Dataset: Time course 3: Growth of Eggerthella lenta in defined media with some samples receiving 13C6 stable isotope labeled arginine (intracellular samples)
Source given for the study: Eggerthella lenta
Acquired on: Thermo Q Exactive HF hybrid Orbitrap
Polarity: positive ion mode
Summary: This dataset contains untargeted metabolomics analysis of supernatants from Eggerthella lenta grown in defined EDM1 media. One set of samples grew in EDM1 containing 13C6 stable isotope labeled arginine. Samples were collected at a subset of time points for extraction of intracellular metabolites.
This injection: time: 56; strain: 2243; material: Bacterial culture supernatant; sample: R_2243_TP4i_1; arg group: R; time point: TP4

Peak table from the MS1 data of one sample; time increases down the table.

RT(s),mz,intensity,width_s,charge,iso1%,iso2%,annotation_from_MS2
575,134.1006,1.7e7,5,1,2,-,
575,265.1874,3.8e6,4,1,12,-,C10H25N4O4+
575,133.1032,2.5e6,4,-,-,-,
575,134.0945,2.2e6,5,1,4,-,
575,97.0762,1.3e6,4,1,6,-,C5H9N2+
575,117.0678,7.7e5,5,-,-,-,
575,133.0690,7.6e5,4,-,-,-,
576,133.0917,1.8e6,4,-,-,-,
577,70.0653,7.1e6,4,-,-,-,
577,100.0758,2.0e6,2,-,-,-,
580,116.0708,3.6e7,4,-,-,-,
582,72.0809,7.9e5,8,-,-,-,
582,77.0389,8.3e5,3,-,-,-,
586,214.0849,2.5e6,8,-,-,-,
586,77.0389,7.7e5,4,-,-,-,
588,72.0809,8.1e5,4,-,-,-,
589,77.0388,8.2e5,4,-,-,-,
594,175.1191,2.7e6,3,1,6,-,Arginine; C6H14N4O2 [M+H]+
594,156.0769,1.3e6,4,1,7,-,histidine; C6H9N3O2 [M+H]+
594,176.1032,1.2e6,4,1,6,-,Citrulline; C6H13N3O3 [M+H]+
595,241.0313,1.3e7,3,1,6,8,Cystine; C6H12N2O4S2 [M+H]+
595,158.0271,7.7e6,39,-,-,-,
595,214.0850,2.7e6,9,-,-,-,
595,77.0389,8.3e5,5,-,-,-,
598,214.0803,1.5e6,18,-,-,-,
600,115.0867,1.3e6,7,-,-,-,C5H11N2O+
600,77.0389,8.2e5,4,-,-,-,
603,100.0759,2.0e6,3,-,-,-,
604,214.1017,1.2e6,33,-,-,-,
605,77.0389,8.2e5,12,1,7,-,
606,115.0867,1.1e6,11,-,-,-,C5H11N2O+
606,72.0809,7.8e5,11,-,-,-,
609,214.0849,2.1e6,7,-,-,-,
610,158.0271,7.7e6,5,-,-,-,
615,158.0271,7.7e6,4,-,-,-,
615,116.0707,1.4e6,7,-,-,-,C5H9NO2 [M+H]+
615,77.0389,8.5e5,5,-,-,-,
620,158.0271,7.9e6,12,-,-,-,
620,116.0708,1.3e6,4,-,-,-,C5H9NO2 [M+H]+
620,77.0389,8.5e5,3,1,7,-,
